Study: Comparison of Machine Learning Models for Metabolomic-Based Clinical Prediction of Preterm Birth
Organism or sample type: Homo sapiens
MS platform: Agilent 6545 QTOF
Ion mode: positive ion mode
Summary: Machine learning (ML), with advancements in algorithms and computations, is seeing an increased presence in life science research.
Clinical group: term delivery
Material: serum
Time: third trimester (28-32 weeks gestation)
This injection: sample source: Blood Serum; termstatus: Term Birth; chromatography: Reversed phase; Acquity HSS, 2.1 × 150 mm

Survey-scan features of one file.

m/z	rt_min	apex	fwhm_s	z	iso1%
601.365	7.88	6.7e2	10	-	-
214.253	7.88	5.6e2	8	-	-
535.338	7.88	2.0e3	11	-	-
61.007	7.88	9.0e2	25	-	-
381.187	7.88	6.3e2	5	-	-
579.853	7.88	5.9e2	11	-	-
200.164	7.88	5.5e2	5	-	-
579.364	7.89	1.4e3	10	-	-
403.265	7.90	4.0e3	11	1	21
491.314	7.90	3.2e3	10	-	-
447.290	7.90	4.2e3	10	-	-
535.826	7.90	8.7e2	8	-	-
322.200	7.91	1.6e3	3	1	25
513.312	7.91	1.5e3	10	2	57
583.253	7.92	1.7e3	4	1	39
491.801	7.92	8.7e2	10	-	-
289.139	7.92	6.6e2	6	-	-
344.182	7.92	5.6e2	3	-	-
295.150	7.93	1.8e3	4	1	18
274.273	7.93	5.9e2	14	-	-
309.166	7.93	1.2e3	5	-	-
469.788	7.93	7.6e2	11	2	41
633.254	7.94	1.0e3	4	-	-
448.294	7.94	7.2e2	12	-	-
315.213	7.94	2.3e3	5	1	18
413.135	7.94	7.6e2	8	-	-
359.239	7.95	2.4e3	9	1	17
469.286	7.95	1.6e3	10	-	-
175.024	7.95	9.4e2	5	-	-
492.319	7.95	6.0e2	11	-	-
90.976	7.95	5.5e2	34	-	-
178.013	7.95	1.9e3	4	2	26
129.001	7.95	1.6e3	4	-	-
171.027	7.95	1.0e3	4	-	-
347.040	7.96	3.0e3	2	2	40
150.016	7.96	2.9e3	4	-	-
302.999	7.96	2.5e3	4	1	13
179.014	7.96	2.2e3	4	2	28
459.068	7.96	1.3e3	4	1	26
328.151	7.96	9.1e2	3	-	-
180.012	7.96	9.1e2	4	-	-
319.988	7.96	8.4e2	4	-	-
239.019	7.96	6.7e2	3	-	-
96.960	7.96	6.7e2	90	-	-
456.059	7.96	6.5e2	2	2	60
266.520	7.96	5.8e2	3	-	-
219.047	7.96	3.2e3	4	-	-
180.963	7.96	2.0e3	4	-	-
158.519	7.96	1.4e3	4	2	31
150.513	7.96	1.1e3	5	-	-
236.073	7.96	8.1e2	6	-	-
259.533	7.96	7.3e2	3	-	-
162.038	7.97	1.1e3	4	-	-
339.176	7.97	1.0e3	11	-	-
249.109	7.97	8.7e2	4	-	-
447.775	7.97	7.7e2	10	-	-
375.212	7.97	6.6e2	5	-	-
425.260	7.97	1.2e3	10	-	-
321.107	7.97	7.8e2	3	-	-
385.221	7.98	2.8e3	4	1	23
367.210	7.98	1.6e3	5	1	29
252.057	7.98	5.8e2	4	-	-
379.207	7.99	8.4e2	6	-	-
247.177	7.99	8.3e2	3	-	-
250.060	7.99	1.8e3	3	-	-
225.195	7.99	1.7e3	4	-	-
212.088	7.99	1.2e3	4	-	-
289.176	7.99	6.9e2	6	-	-
425.762	7.99	6.8e2	9	-	-
172.169	8.00	4.1e3	3	1	11
249.205	8.00	6.9e2	6	-	-
286.273	8.00	2.6e3	4	1	16
325.161	8.00	6.4e2	25	-	-
439.228	8.00	5.4e2	5	-	-
405.187	8.00	5.4e2	5	-	-
294.203	8.01	1.5e3	3	-	-
205.119	8.01	1.3e3	5	-	-
194.151	8.01	5.6e2	4	-	-
183.137	8.02	5.7e2	4	-	-
323.181	8.02	5.4e2	26	-	-
255.158	8.04	2.0e3	4	1	16
299.122	8.04	5.5e2	4	-	-
188.083	8.04	5.3e2	3	-	-
385.137	8.04	5.7e2	3	-	-
369.187	8.05	9.3e2	5	-	-
147.030	8.05	8.4e2	131	-	-
225.147	8.05	7.9e2	5	-	-
247.130	8.06	2.0e3	5	-	-
272.258	8.06	4.0e3	4	1	17
274.273	8.07	9.0e2	5	-	-
249.145	8.08	2.8e3	9	-	-
223.130	8.09	6.5e2	13	-	-
289.140	8.09	3.7e3	4	1	13
332.182	8.09	1.3e3	4	-	-
209.153	8.09	1.2e3	4	-	-
261.109	8.09	8.8e2	5	-	-
353.192	8.10	2.2e3	5	1	19
461.270	8.10	7.1e2	7	-	-
307.187	8.11	2.1e3	4	1	19
373.272	8.11	6.2e2	4	-	-
311.182	8.11	1.2e3	4	-	-
212.088	8.11	8.2e2	4	-	-
355.261	8.11	5.6e2	3	-	-
358.294	8.11	5.4e2	4	-	-
349.161	8.12	1.1e3	5	-	-
417.244	8.12	8.3e2	7	-	-
178.122	8.12	6.4e2	5	-	-
403.244	8.12	5.6e2	6	-	-
267.119	8.13	8.0e2	5	-	-
199.169	8.13	5.9e2	4	-	-
425.213	8.13	2.1e3	4	1	22
435.233	8.13	5.9e2	5	-	-
265.104	8.15	2.9e3	4	1	14
156.578	8.15	9.1e2	4	-	-
281.135	8.15	7.2e2	6	-	-
330.166	8.15	7.0e2	6	-	-
347.218	8.16	7.5e2	6	-	-
233.114	8.16	3.0e3	4	1	13
370.226	8.16	6.0e2	4	-	-
286.273	8.17	3.6e3	4	1	16
305.171	8.17	7.0e2	13	-	-
337.160	8.17	5.5e2	8	-	-
369.223	8.18	3.6e3	4	-	-
231.135	8.18	5.6e2	4	-	-
393.187	8.18	8.8e2	4	-	-
285.064	8.19	8.0e2	4	-	-
140.068	8.19	7.7e2	15	-	-
472.301	8.20	2.2e3	3	1	26
101.950	8.20	1.4e3	129	-	-
379.207	8.20	1.3e3	3	-	-
414.298	8.20	1.1e3	4	1	30
265.142	8.20	7.0e2	8	-	-
307.150	8.20	7.0e2	13	-	-
373.217	8.20	6.8e2	5	-	-
327.191	8.20	5.7e2	7	-	-
450.319	8.21	1.1e3	3	1	31
432.309	8.21	8.2e2	3	-	-
383.168	8.21	6.5e2	4	-	-
302.304	8.21	1.4e3	4	1	20
219.135	8.21	7.2e2	4	-	-
347.265	8.21	6.7e2	4	-	-
257.070	8.21	6.5e2	5	-	-
439.192	8.22	7.7e2	4	-	-
179.143	8.22	6.0e2	4	-	-
263.161	8.22	4.2e3	6	-	-
142.976	8.22	1.2e3	128	-	-
586.359	8.22	9.1e2	10	2	60
630.385	8.22	6.1e2	9	-	-
255.099	8.23	1.8e3	4	-	-
128.951	8.23	1.5e3	128	-	-
299.146	8.23	1.3e3	8	-	-
608.372	8.23	7.4e2	10	-	-
233.151	8.24	2.8e3	5	1	15
240.120	8.24	1.8e3	5	-	-
248.162	8.24	9.1e2	5	-	-
330.245	8.24	6.6e2	4	-	-
215.104	8.24	5.6e2	3	-	-
199.169	8.25	5.4e2	4	-	-
253.140	8.25	2.4e3	4	1	13
275.123	8.25	1.5e3	4	-	-
313.199	8.25	6.4e2	6	-	-
418.252	8.25	6.2e2	12	-	-
213.148	8.26	1.4e3	4	-	-
155.570	8.26	1.0e3	4	-	-
343.207	8.26	9.0e2	5	-	-
176.142	8.26	6.7e2	5	-	-
271.187	8.26	6.4e2	5	-	-
404.205	8.27	1.1e3	3	-	-
425.134	8.27	9.7e2	4	-	-
189.090	8.27	7.5e2	4	-	-
387.178	8.27	1.4e3	3	1	24
316.187	8.27	5.4e2	3	-	-
564.346	8.28	1.1e3	10	1	23
542.333	8.28	1.2e3	10	1	22
349.161	8.28	1.1e3	5	-	-
359.181	8.28	1.0e3	11	-	-
291.205	8.28	7.1e2	4	-	-
207.135	8.29	2.1e3	5	1	14
520.821	8.30	7.5e2	10	-	-
396.239	8.30	6.7e2	10	2	42
439.228	8.30	6.4e2	3	-	-
347.180	8.30	1.0e3	6	-	-
171.085	8.30	8.6e2	3	-	-
564.847	8.30	6.2e2	11	-	-
335.182	8.31	3.4e3	5	1	19
285.205	8.31	2.8e3	3	1	18
303.216	8.31	2.6e3	3	1	19
191.598	8.31	1.2e3	4	-	-
379.171	8.32	5.7e2	6	-	-
329.206	8.32	5.7e2	8	-	-
542.834	8.32	6.9e2	10	-	-
125.986	8.33	2.7e3	130	-	-
498.307	8.33	1.3e3	10	2	48
341.169	8.33	8.1e2	5	-	-
365.192	8.33	5.4e2	20	-	-
295.150	8.33	6.5e2	14	-	-
303.156	8.33	5.3e2	7	-	-
126.075	8.34	7.0e2	5	-	-
374.226	8.34	5.9e2	11	-	-
681.436	8.34	8.0e2	13	-	-
